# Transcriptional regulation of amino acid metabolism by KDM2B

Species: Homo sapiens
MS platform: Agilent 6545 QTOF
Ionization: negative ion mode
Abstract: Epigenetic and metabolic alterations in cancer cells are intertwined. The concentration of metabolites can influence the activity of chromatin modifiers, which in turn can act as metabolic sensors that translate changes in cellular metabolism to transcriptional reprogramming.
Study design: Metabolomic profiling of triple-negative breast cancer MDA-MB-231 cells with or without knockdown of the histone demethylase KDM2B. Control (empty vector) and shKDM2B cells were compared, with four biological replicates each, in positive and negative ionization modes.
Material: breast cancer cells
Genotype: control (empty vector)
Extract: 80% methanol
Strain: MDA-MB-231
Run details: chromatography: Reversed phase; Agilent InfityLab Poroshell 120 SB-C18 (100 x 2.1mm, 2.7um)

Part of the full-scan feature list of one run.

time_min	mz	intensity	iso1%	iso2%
3.42	295.093	2.5e5	16	-
3.42	231.044	2.1e5	11	-
3.42	215.139	1.3e5	-	-
3.42	205.013	5.1e4	-	-
3.42	185.056	4.8e4	-	-
3.43	220.028	6.7e4	-	-
3.44	309.109	2.5e5	16	1
3.44	316.151	8.6e4	15	-
3.45	422.088	3.7e4	-	-
3.46	477.166	4.6e4	21	-
3.47	319.070	4.1e4	13	-
3.48	99.007	5.2e4	-	-
3.48	305.045	4.2e4	-	-
3.49	183.027	5.3e4	-	-
3.51	365.066	1.4e5	16	4
3.51	160.841	6.9e4	-	-
3.51	223.848	5.7e4	-	-
3.52	547.957	4.2e4	-	-
3.53	233.096	3.7e4	-	-
3.54	215.067	6.6e4	-	-
3.54	405.109	5.6e4	-	-
3.55	292.131	2.4e5	14	2
3.55	285.031	1.5e5	9	35
3.55	165.020	1.0e5	-	-
3.55	625.160	6.0e4	27	6
3.56	98.948	5.5e4	-	-
3.56	659.155	3.8e4	26	-
3.57	221.851	5.8e4	-	-
3.58	153.031	3.3e5	4	-
3.59	392.114	5.0e4	15	-
3.60	193.016	6.0e4	-	-
3.60	423.153	3.8e4	-	-
3.62	265.119	1.5e5	16	-
3.62	399.200	6.1e4	12	-
3.63	230.530	1.5e5	-	-
3.64	283.069	9.1e4	-	-
3.65	279.098	3.2e5	14	-
3.65	330.131	9.8e4	11	-
3.65	261.055	6.3e4	-	-
3.65	400.079	5.7e4	16	-
3.66	497.103	1.4e5	17	8
3.66	554.124	6.9e4	20	9
3.68	231.044	3.7e5	11	-
3.68	185.056	2.7e5	8	-
3.68	258.146	1.6e5	9	-
3.68	243.044	4.6e4	10	-
3.69	197.056	1.5e5	10	-
3.69	277.086	1.3e5	8	-
3.69	293.082	5.7e4	-	-
3.69	360.142	3.7e4	15	-
3.70	417.109	2.1e5	18	3
3.70	352.875	6.1e4	-	-
3.70	354.872	5.4e4	11	42
3.70	316.899	4.6e4	-	-
3.71	190.017	1.5e5	-	-
3.71	114.055	1.5e5	-	-
3.71	260.021	3.7e4	-	-
3.72	112.039	4.3e4	-	-
3.73	202.108	7.6e4	-	-
3.75	162.838	6.7e4	-	-
3.76	604.905	4.3e4	36	11
3.77	376.119	9.7e4	16	-
3.78	358.126	1.5e5	18	-
3.78	233.096	7.4e4	-	-
3.78	683.167	8.4e4	29	12
3.78	410.071	3.7e4	17	-
3.79	595.150	4.5e4	30	12
3.79	387.224	4.4e4	-	-
3.80	369.178	5.2e4	19	-
3.82	116.034	1.2e5	-	-
3.82	99.007	7.0e4	-	-
3.82	309.112	4.4e4	-	-
3.82	209.028	4.3e4	-	-
3.83	117.054	2.3e5	-	-
3.83	310.002	7.9e4	12	-
3.83	271.048	4.6e4	-	-
3.83	160.029	4.6e4	-	-
3.83	374.157	4.5e4	19	-
3.83	318.010	4.4e4	16	-
3.84	175.041	3.2e5	-	-
3.84	217.034	2.3e5	-	-
3.84	294.030	2.1e5	11	-
3.84	161.025	1.9e5	-	-
3.84	214.072	1.8e5	-	-
3.84	147.029	1.7e5	-	-
3.84	180.066	1.7e5	-	-
3.84	262.038	1.5e5	-	-
3.84	261.042	1.1e5	-	-
3.84	203.034	1.1e5	-	-
3.84	263.034	1.1e5	25	24
3.84	222.030	8.8e4	-	-
3.84	189.019	8.6e4	-	-
3.84	202.038	8.4e4	-	-
3.84	429.076	8.0e4	26	-
3.84	329.150	7.9e4	21	-
3.84	196.061	7.5e4	-	-
3.84	188.021	7.4e4	-	-
3.84	234.025	7.2e4	-	-
3.84	174.008	6.8e4	-	-
3.84	210.076	6.6e4	-	-
